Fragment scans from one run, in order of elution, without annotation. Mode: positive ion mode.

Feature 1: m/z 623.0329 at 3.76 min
> 540.004=100
> 623.032=91
> 477.990=39
> 558.015=32
> 475.995=24
> 393.969=24
> 455.987=20
> 413.976=16
> 415.971=15
> 541.012=12
> 331.953=11
> 351.963=8
> 289.943=7
> 478.986=6
> 395.963=6
> 353.957=5
> 457.986=5
> 311.948=5

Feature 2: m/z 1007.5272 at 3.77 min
> 311.174=100
> 312.178=18
> 351.169=17
> 329.185=15
> 283.181=6
> 173.111=4
> 352.173=4
> 201.102=3
> 330.185=3
> 505.212=3
> 130.073=2

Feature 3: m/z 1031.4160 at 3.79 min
> 527.200=100
> 351.166=60
> 528.200=25
> 352.172=11
> 311.173=6
> 529.201=5
> 312.177=2

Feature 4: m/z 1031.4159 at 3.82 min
> 527.199=100
> 351.167=96
> 528.201=28
> 311.175=24
> 352.171=21
> 312.179=7
> 329.186=6
> 529.207=5
> 561.179=4
> 871.346=4
> 330.192=3
> 353.173=3

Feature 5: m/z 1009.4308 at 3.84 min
> 311.175=100
> 312.179=21
> 329.185=17
> 283.182=4
> 330.188=3
> 201.104=3
> 173.111=3
> 313.181=2

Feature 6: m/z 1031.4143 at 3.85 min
> 351.167=100
> 527.202=74
> 352.172=20
> 528.202=17
> 311.173=17
> 312.181=5
> 529.212=4
> 622.027=4
> 353.178=4
> 329.180=3
> 330.188=2

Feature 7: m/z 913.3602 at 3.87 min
> 311.175=100
> 312.183=21
> 329.187=18
> 283.175=5
> 330.188=5
> 201.106=3
> 351.168=2
> 313.180=2

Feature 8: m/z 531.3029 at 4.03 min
> 397.311=100
> 379.298=50
> 335.238=43
> 415.317=32
> 460.270=30
> 416.321=26
> 253.196=25
> 398.309=24
> 251.181=22
> 353.250=22
> 460.232=22
> 496.272=21
> 208.067=19
> 478.250=19
> 126.025=18
> 157.105=18
> 251.147=17
> 159.124=16

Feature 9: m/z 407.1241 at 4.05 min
> 226.019=100
> 146.064=88
> 269.059=19
> 219.111=14
> 299.071=14
> 189.108=14
> 299.175=13
> 147.070=12
> 160.080=10
> 217.104=8
> 227.023=8
> 407.129=6
> 148.084=6
> 187.073=5
> 228.032=5
> 211.143=5
> 162.097=5
> 187.101=5

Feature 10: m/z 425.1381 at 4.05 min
> 235.108=100
> 315.061=42
> 234.093=19
> 178.082=18
> 207.111=17
> 206.078=14
> 164.085=13
> 236.100=12
> 211.096=11
> 177.076=9
> 146.060=9
> 315.013=9
> 272.139=8
> 205.072=8
> 316.069=8
> 145.096=8
> 258.041=8
> 121.106=8

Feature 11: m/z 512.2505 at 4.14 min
> 335.235=100
> 460.249=74
> 208.068=66
> 478.259=58
> 353.251=40
> 348.160=24
> 317.228=24
> 336.245=24
> 348.663=22
> 227.142=21
> 126.027=19
> 253.161=14
> 461.251=12
> 235.146=12
> 209.140=12
> 225.168=11
> 351.172=10
> 197.136=9

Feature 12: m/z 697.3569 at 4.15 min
> 351.168=100
> 352.169=21
> 369.177=17
> 367.163=6
> 329.183=6
> 219.120=5
> 370.185=4
> 353.176=4
> 311.173=3
> 371.163=3

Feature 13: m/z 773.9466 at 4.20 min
> 462.266=100
> 480.276=42
> 463.269=28
> 498.287=27
> 337.252=15
> 481.280=13
> 516.298=11
> 499.290=9
> 464.269=9
> 482.280=4
> 338.256=4
> 319.242=3
> 517.303=3
> 500.290=3

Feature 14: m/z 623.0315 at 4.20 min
> 540.005=100
> 623.032=95
> 477.990=42
> 558.016=34
> 475.994=24
> 393.970=23
> 455.988=22
> 413.976=14
> 331.955=13
> 415.972=13
> 541.008=12
> 351.961=10
> 289.945=7
> 457.986=6
> 287.947=5
> 269.938=5
> 353.956=5
> 329.956=4

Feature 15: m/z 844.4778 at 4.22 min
> 462.265=100
> 463.269=29
> 337.252=29
> 480.276=17
> 329.185=13
> 464.267=9
> 338.254=8
> 319.242=7
> 498.287=5
> 227.144=5
> 481.279=5
> 311.174=4
> 126.027=4
> 208.065=4
> 219.114=4
> 330.186=2
> 209.134=2

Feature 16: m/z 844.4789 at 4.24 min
> 462.266=100
> 337.252=30
> 463.270=27
> 480.275=15
> 329.186=13
> 319.241=8
> 338.257=7
> 464.268=7
> 311.174=7
> 498.289=5
> 219.117=4
> 126.028=4
> 227.146=4
> 481.280=4
> 208.067=3
> 330.190=2

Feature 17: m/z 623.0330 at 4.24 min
> 540.006=100
> 623.032=100
> 477.990=38
> 558.019=32
> 475.992=22
> 393.970=21
> 455.987=21
> 413.976=14
> 415.973=13
> 331.954=12
> 541.011=11
> 351.961=9
> 289.943=9
> 457.982=8
> 478.986=5
> 287.949=4
> 353.958=4
> 290.930=4

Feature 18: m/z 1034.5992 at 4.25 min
> 462.266=100
> 480.276=47
> 463.270=33
> 498.287=32
> 481.280=16
> 337.253=13
> 516.297=12
> 499.290=10
> 464.267=10
> 1031.593=5
> 482.278=5
> 517.301=4
> 338.254=4
> 1032.600=4
> 500.287=3
> 319.242=2
> 465.269=2

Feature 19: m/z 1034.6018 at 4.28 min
> 462.266=100
> 480.276=47
> 463.270=32
> 498.287=31
> 481.279=15
> 337.252=13
> 516.296=11
> 464.268=10
> 499.290=10
> 482.278=5
> 1031.593=4
> 338.256=4
> 500.289=3
> 517.300=3
> 1032.594=3
> 319.243=2
> 465.271=2

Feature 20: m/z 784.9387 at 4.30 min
> 538.278=100
> 462.264=93
> 480.277=43
> 539.283=37
> 520.268=28
> 498.284=25
> 463.271=23
> 337.255=19
> 540.282=14
> 464.265=13
> 413.264=9
> 502.264=9
> 499.299=8
> 481.285=8
> 521.271=8
> 538.163=7
> 516.305=6
> 208.067=5

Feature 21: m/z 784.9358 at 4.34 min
> 462.270=100
> 538.285=74
> 337.251=40
> 539.280=37
> 480.280=37
> 520.264=20
> 498.288=19
> 482.298=15
> 481.283=14
> 463.270=14
> 560.273=11
> 395.256=10
> 554.252=9
> 427.232=9
> 540.252=9
> 311.167=8
> 464.267=8
> 352.166=8

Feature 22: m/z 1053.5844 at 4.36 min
> 538.277=100
> 520.272=63
> 560.268=53
> 462.270=40
> 539.287=30
> 480.275=28
> 521.267=28
> 498.282=23
> 500.222=17
> 997.506=16
> 561.263=16
> 481.283=15
> 542.261=15
> 482.283=12
> 463.268=11
> 337.246=10
> 433.334=10
> 319.250=9

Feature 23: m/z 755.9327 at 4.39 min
> 480.277=100
> 462.267=65
> 498.288=38
> 520.274=33
> 481.280=32
> 463.272=16
> 337.253=15
> 499.290=13
> 126.027=10
> 521.271=10
> 482.276=7
> 148.007=7
> 464.273=6
> 500.277=4
> 355.267=4
> 338.253=4
> 227.133=3
> 208.061=2

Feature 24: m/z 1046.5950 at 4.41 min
> 415.319=100
> 433.330=97
> 480.276=86
> 498.289=57
> 416.324=33
> 481.283=31
> 434.334=31
> 397.309=22
> 451.341=19
> 462.267=17
> 499.288=14
> 966.639=13
> 469.340=11
> 482.276=9
> 452.342=8
> 480.186=7
> 253.195=7
> 513.289=7

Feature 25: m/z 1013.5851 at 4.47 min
> 498.288=100
> 520.269=99
> 480.279=63
> 462.265=35
> 499.289=28
> 481.281=23
> 521.270=19
> 355.263=16
> 502.257=14
> 500.293=11
> 463.272=10
> 337.251=8
> 482.267=7
> 373.277=7
> 309.258=6
> 498.187=5
> 356.261=3
> 516.305=3

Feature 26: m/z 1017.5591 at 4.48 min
> 520.269=100
> 498.286=45
> 480.273=30
> 462.269=27
> 521.273=25
> 499.294=20
> 481.283=14
> 502.268=10
> 463.264=9
> 355.265=8
> 522.264=7
> 520.178=6
> 482.269=6
> 500.286=6
> 337.246=5
> 503.268=5
> 309.262=5
> 502.211=4

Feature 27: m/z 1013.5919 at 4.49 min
> 498.290=100
> 480.277=61
> 520.270=54
> 462.265=41
> 499.293=20
> 481.277=17
> 521.264=14
> 355.259=11
> 337.251=10
> 482.268=9
> 463.273=8
> 502.267=7
> 356.265=7
> 500.287=7
> 309.255=7
> 480.144=6
> 476.271=6
> 338.263=6

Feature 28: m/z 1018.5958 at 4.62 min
> 464.281=100
> 465.285=32
> 522.286=28
> 482.293=25
> 500.301=24
> 504.275=9
> 466.282=9
> 523.288=7
> 501.304=6
> 483.291=6
> 339.263=4
> 462.267=3
> 486.260=3
> 502.304=3
> 544.266=2
> 965.512=2

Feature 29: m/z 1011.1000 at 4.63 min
> 464.282=100
> 522.285=97
> 500.303=81
> 482.291=48
> 523.287=29
> 465.286=27
> 501.307=26
> 483.299=14
> 999.610=10
> 466.282=10
> 524.284=9
> 502.308=9
> 1000.611=8
> 504.279=7
> 1001.607=5
> 484.296=4
> 397.273=3
> 503.307=3

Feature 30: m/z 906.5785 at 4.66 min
> 464.281=100
> 465.285=29
> 482.293=15
> 500.304=11
> 466.283=9
> 339.269=5
> 483.293=4
> 501.307=4

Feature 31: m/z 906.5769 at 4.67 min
> 464.281=100
> 465.283=28
> 482.291=14
> 500.305=10
> 466.280=8
> 339.265=5
> 483.286=4
> 501.312=3

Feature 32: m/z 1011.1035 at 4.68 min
> 522.285=100
> 500.303=84
> 464.282=83
> 482.295=45
> 523.289=28
> 501.302=23
> 465.287=21
> 483.296=16
> 999.595=9
> 466.278=9
> 504.271=8
> 1000.610=8
> 524.283=8
> 502.304=7
> 484.297=6
> 397.273=4
> 1001.601=3
> 505.284=3

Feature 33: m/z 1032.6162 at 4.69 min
> 464.281=100
> 500.303=35
> 465.284=31
> 482.293=29
> 466.283=10
> 483.295=10
> 501.308=9
> 502.304=3
> 952.657=3
> 484.296=3
> 339.269=3
> 522.282=2

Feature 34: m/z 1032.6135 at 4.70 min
> 464.281=100
> 500.302=31
> 465.285=30
> 482.292=28
> 501.305=9
> 466.282=9
> 483.296=8
> 952.658=3
> 339.269=3
> 502.300=3
> 417.335=3
> 484.296=2

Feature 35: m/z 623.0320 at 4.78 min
> 540.006=100
> 623.032=95
> 203.120=40
> 477.990=37
> 558.016=35
> 313.190=33
> 393.970=25
> 475.993=24
> 455.987=20
> 413.977=17
> 415.972=13
> 331.953=13
> 541.009=11
> 351.961=10
> 289.942=8
> 457.983=7
> 329.960=5
> 373.963=5

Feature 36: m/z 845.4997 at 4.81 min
> 313.191=100
> 203.120=37
> 314.193=20
> 204.127=7
> 399.324=6
> 315.198=2
> 417.339=2

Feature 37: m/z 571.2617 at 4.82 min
> 571.259=100
> 553.248=19
> 475.342=7
> 554.248=5
> 535.226=3
> 476.356=3
> 517.223=3
> 457.326=2
> 536.244=2
> 313.194=2
> 203.118=2
> 491.311=2
> 492.312=2
> 457.303=2
> 535.180=2
> 491.284=2
> 473.292=2
> 457.268=2

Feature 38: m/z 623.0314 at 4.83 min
> 540.006=100
> 623.032=92
> 477.989=41
> 558.017=33
> 475.993=26
> 393.972=22
> 455.988=21
> 203.121=17
> 415.970=15
> 413.976=15
> 331.955=13
> 313.190=11
> 541.009=11
> 351.960=9
> 289.945=8
> 457.985=7
> 269.939=6
> 353.959=6

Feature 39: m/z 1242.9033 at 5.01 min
> 426.321=100
> 373.273=66
> 817.587=49
> 431.277=29
> 818.588=26
> 427.324=25
> 355.263=24
> 374.277=17
> 839.569=14
> 391.283=8
> 819.579=7
> 834.606=7
> 356.266=6
> 799.561=5
> 428.324=5
> 835.619=4
> 432.282=4
> 840.567=3

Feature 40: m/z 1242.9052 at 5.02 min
> 426.319=100
> 373.271=75
> 817.583=45
> 431.276=31
> 427.325=30
> 355.261=22
> 818.589=21
> 374.277=18
> 839.565=9
> 819.590=8
> 356.263=8
> 799.577=7
> 391.281=7
> 834.614=6
> 432.283=5
> 428.317=5
> 835.611=4
> 800.572=3

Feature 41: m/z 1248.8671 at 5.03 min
> 431.276=100
> 839.568=35
> 432.279=26
> 840.571=16
> 426.320=15
> 374.279=12
> 373.271=11
> 427.323=10
> 433.274=8
> 449.280=7
> 818.570=7
> 375.282=6
> 841.570=5
> 428.323=4
> 819.616=4
> 355.267=4
> 356.258=4
> 432.190=3

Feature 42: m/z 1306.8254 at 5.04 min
> 489.236=100
> 491.231=41
> 490.237=25
> 897.518=23
> 899.525=17
> 898.523=15
> 861.554=11
> 840.574=8
> 900.533=6
> 492.242=6
> 431.274=6
> 432.287=6
> 839.571=5
> 862.550=5
> 373.272=4
> 489.097=3
> 426.310=3
> 841.568=3

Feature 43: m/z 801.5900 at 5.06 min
> 355.261=100
> 373.269=35
> 356.267=34
> 397.256=11
> 374.276=9
> 357.268=8
> 355.176=7
> 245.154=5
> 247.167=4
> 337.231=3
> 414.304=3
> 339.260=3
> 341.282=3
> 337.256=3
> 319.242=3
> 358.266=3
> 359.290=3
> 413.247=3

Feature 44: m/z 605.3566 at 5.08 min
> 587.349=100
> 588.354=51
> 569.338=48
> 541.349=37
> 523.331=34
> 570.328=25
> 551.318=24
> 542.343=18
> 605.359=15
> 571.340=14
> 241.093=13
> 524.329=12
> 176.071=12
> 505.296=11
> 587.249=10
> 329.244=10
> 552.330=10
> 319.149=10

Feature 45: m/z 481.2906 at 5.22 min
> 126.028=100
> 466.296=91
> 341.283=81
> 323.273=68
> 401.341=54
> 215.181=52
> 201.168=45
> 203.179=36
> 135.120=32
> 177.131=32
> 149.136=30
> 147.121=28
> 161.136=27
> 163.151=27
> 208.066=26
> 189.164=26
> 213.169=23
> 402.348=22

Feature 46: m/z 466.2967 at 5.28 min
> 126.027=100
> 466.299=61
> 208.066=56
> 341.286=55
> 323.275=53
> 135.121=45
> 149.137=42
> 177.130=32
> 184.077=30
> 147.121=26
> 163.150=24
> 215.181=23
> 342.285=23
> 213.163=22
> 189.166=22
> 173.136=20
> 109.106=19
> 203.183=19

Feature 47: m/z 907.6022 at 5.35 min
> 463.286=100
> 481.296=98
> 401.340=80
> 482.302=35
> 464.291=31
> 402.341=24
> 373.273=23
> 383.330=21
> 355.264=20
> 391.283=15
> 465.283=9
> 483.296=8
> 365.317=8
> 309.257=6
> 384.333=6
> 462.259=4
> 337.246=4
> 374.274=4

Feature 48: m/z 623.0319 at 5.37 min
> 540.005=100
> 623.031=91
> 477.988=35
> 558.015=34
> 475.994=21
> 455.988=21
> 393.969=18
> 413.977=16
> 415.973=11
> 541.009=11
> 331.953=10
> 289.944=8
> 478.984=6
> 351.957=6
> 290.929=5
> 457.981=5
> 287.947=5
> 395.965=4

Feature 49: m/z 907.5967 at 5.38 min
> 481.295=100
> 463.286=98
> 383.330=72
> 373.273=64
> 355.264=62
> 391.282=39
> 464.292=39
> 365.320=31
> 482.299=30
> 401.344=29
> 384.333=24
> 374.279=20
> 309.256=19
> 356.258=16
> 392.287=13
> 402.346=9
> 337.253=9
> 465.287=9

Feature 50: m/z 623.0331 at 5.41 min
> 540.005=100
> 623.032=86
> 477.990=36
> 558.019=31
> 475.992=23
> 393.972=20
> 455.988=16
> 541.009=12
> 415.971=12
> 331.952=11
> 413.978=11
> 351.961=10
> 457.986=7
> 289.947=6
> 567.320=6
> 125.997=6
> 373.964=5
> 353.956=5

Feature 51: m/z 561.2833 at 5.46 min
> 142.942=100
> 561.281=62
> 441.332=14
> 540.270=12
> 144.940=8
> 140.062=5
> 522.253=5
> 431.267=5
> 442.324=4
> 257.223=4
> 523.218=4
> 197.088=4
> 148.003=3
> 197.047=3
> 147.121=3
> 506.313=3

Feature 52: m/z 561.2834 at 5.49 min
> 142.945=100
> 561.287=65
> 441.326=10
> 140.076=7
> 540.257=7
> 540.214=6
> 144.938=6
> 383.318=6
> 157.097=5
> 448.242=5
> 522.240=5
> 251.165=5
> 148.003=4
> 559.346=4
> 442.331=4
> 528.311=4
> 184.065=4
> 173.143=4

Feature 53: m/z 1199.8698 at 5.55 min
> 415.280=100
> 416.283=26
> 433.291=24
> 434.295=7
> 807.574=6
> 417.286=4
> 808.578=3

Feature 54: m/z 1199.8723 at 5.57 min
> 415.280=100
> 416.284=26
> 433.291=25
> 434.295=6
> 807.575=6
> 417.286=4
> 808.578=3
> 357.279=3

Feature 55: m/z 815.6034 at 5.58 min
> 369.277=100
> 387.287=43
> 370.281=28
> 388.292=14
> 337.252=12
> 357.278=5
> 319.243=4
> 371.282=4
> 259.172=3
> 227.146=3
> 338.252=3
> 405.300=2
> 213.165=2

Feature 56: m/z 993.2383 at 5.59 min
> 357.279=100
> 415.280=85
> 358.280=28
> 433.291=22
> 416.287=21
> 375.290=19
> 434.297=10
> 807.574=8
> 339.270=5
> 808.582=5
> 376.292=4
> 417.289=4
> 785.597=4
> 359.286=3
> 393.303=2
> 605.347=2
> 357.175=2
> 808.515=2

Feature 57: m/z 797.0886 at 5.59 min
> 357.277=100
> 415.280=64
> 358.279=26
> 416.284=20
> 433.293=16
> 373.271=12
> 355.259=9
> 339.265=5
> 369.280=5
> 405.256=4
> 375.282=4
> 417.281=4
> 434.289=4
> 359.280=4
> 387.274=3
> 397.271=2
> 365.282=2
> 261.188=2

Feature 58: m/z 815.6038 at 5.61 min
> 369.277=100
> 387.287=41
> 370.280=27
> 388.290=11
> 337.252=10
> 319.240=4
> 357.278=4
> 371.285=4
> 259.170=3
> 227.145=3
> 338.256=2
> 213.164=2

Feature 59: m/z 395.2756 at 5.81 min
> 336.329=100
> 114.106=22
> 378.351=21
> 337.325=19
> 395.279=19
> 335.344=15
> 353.361=11
> 149.137=9
> 109.109=8
> 275.237=6
> 115.091=6
> 357.283=6
> 95.092=5
> 183.190=5
> 378.261=5
> 265.260=5
> 247.240=5
> 379.356=5

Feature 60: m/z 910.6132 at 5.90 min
> 518.321=100
> 459.246=37
> 104.113=25
> 519.330=22
> 460.250=12
> 520.303=4
> 462.277=4
> 105.120=3
> 146.988=3
> 504.287=2
> 459.106=2
> 460.311=2

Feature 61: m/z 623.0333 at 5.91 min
> 540.005=100
> 623.030=94
> 477.988=44
> 558.015=34
> 393.970=27
> 475.995=26
> 455.986=19
> 415.972=18
> 331.956=16
> 541.003=15
> 413.972=14
> 351.959=8
> 457.984=8
> 287.945=7
> 353.951=7
> 125.997=6
> 333.952=6
> 478.997=6

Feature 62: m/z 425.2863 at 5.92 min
> 425.282=100
> 355.263=14
> 331.141=6
> 205.053=5
> 356.273=5
> 199.146=5
> 339.202=5

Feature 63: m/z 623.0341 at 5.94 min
> 623.033=100
> 540.008=98
> 477.987=37
> 558.018=36
> 393.970=22
> 455.984=18
> 475.993=17
> 541.011=15
> 331.953=14
> 413.976=11
> 415.972=10
> 289.947=9
> 351.958=7
> 478.991=6
> 333.950=6
> 269.940=5
> 291.935=5
> 540.963=5

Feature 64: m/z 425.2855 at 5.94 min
> 425.288=100
> 355.270=10
> 234.083=9
> 245.155=6
> 267.048=6
> 215.064=5
> 313.181=5
> 178.057=5
> 164.059=5
> 107.093=5
> 205.063=4
> 314.013=4
> 355.222=4
> 205.132=4
> 140.030=4
> 162.041=4
> 351.222=4
> 217.091=4

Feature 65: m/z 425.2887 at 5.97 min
> 425.289=100
> 234.087=11
> 177.068=6
> 355.235=6
> 236.092=5
> 121.102=5
> 149.128=4
> 247.153=4
> 227.194=4
> 242.005=3
> 98.099=3
> 163.053=3
> 307.046=3
> 327.141=3
> 135.121=3
> 314.051=3
> 301.208=3
> 387.197=3

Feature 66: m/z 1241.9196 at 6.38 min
> 429.296=100
> 430.299=27
> 447.307=23
> 448.311=7
> 431.303=4

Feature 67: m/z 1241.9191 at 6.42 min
> 429.297=100
> 430.302=30
> 447.310=25
> 448.309=7
> 431.301=4
> 487.265=3
> 488.267=3
> 487.223=2

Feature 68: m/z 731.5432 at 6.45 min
> 325.234=100
> 429.296=74
> 430.299=20
> 326.238=19
> 447.306=12
> 448.311=3
> 431.303=3
> 327.241=3

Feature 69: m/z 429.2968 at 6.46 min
> 429.293=100
> 303.188=9
> 320.304=6
> 366.291=5
> 285.186=4
> 303.140=4
> 321.197=4
> 427.293=3
> 228.238=3
> 130.075=3
> 254.195=3
> 288.179=3

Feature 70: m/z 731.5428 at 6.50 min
> 325.233=100
> 429.297=23
> 326.237=18
> 430.298=7
> 447.302=4
> 327.240=2

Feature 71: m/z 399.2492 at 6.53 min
> 399.249=100
> 107.089=11
> 175.146=7
> 163.146=6
> 121.102=6
> 187.155=6
> 323.277=6
> 195.136=6
> 341.193=6
> 105.076=5
> 249.189=4
> 165.127=4
> 147.118=4
> 177.169=4
> 109.109=4
> 181.130=4
> 324.280=4
> 149.018=4

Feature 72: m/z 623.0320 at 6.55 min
> 540.006=100
> 623.033=88
> 477.989=37
> 558.014=30
> 475.993=20
> 393.967=19
> 455.986=16
> 541.008=15
> 415.972=13
> 413.977=13
> 331.953=11
> 351.957=9
> 289.940=7
> 291.940=6
> 559.020=6
> 457.975=6
> 325.235=5
> 125.996=5

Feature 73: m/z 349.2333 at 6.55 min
> 179.146=100
> 180.150=17
> 135.081=7
> 105.082=6
> 193.165=6
> 123.090=5
> 98.982=5
> 331.280=4
> 335.178=4
> 135.121=4
> 96.059=4
> 147.099=4
> 149.127=4
> 149.019=4
> 121.111=3
> 160.117=3
> 283.167=3
> 313.249=3

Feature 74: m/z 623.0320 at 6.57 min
> 540.005=100
> 623.032=90
> 477.990=40
> 558.017=32
> 475.993=25
> 455.985=24
> 393.967=24
> 413.972=16
> 415.974=16
> 331.955=13
> 325.234=11
> 351.961=10
> 541.006=8
> 289.945=7
> 373.961=7
> 353.957=6
> 457.982=6
> 247.937=6

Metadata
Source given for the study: animalia
MS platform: maXis
Preparation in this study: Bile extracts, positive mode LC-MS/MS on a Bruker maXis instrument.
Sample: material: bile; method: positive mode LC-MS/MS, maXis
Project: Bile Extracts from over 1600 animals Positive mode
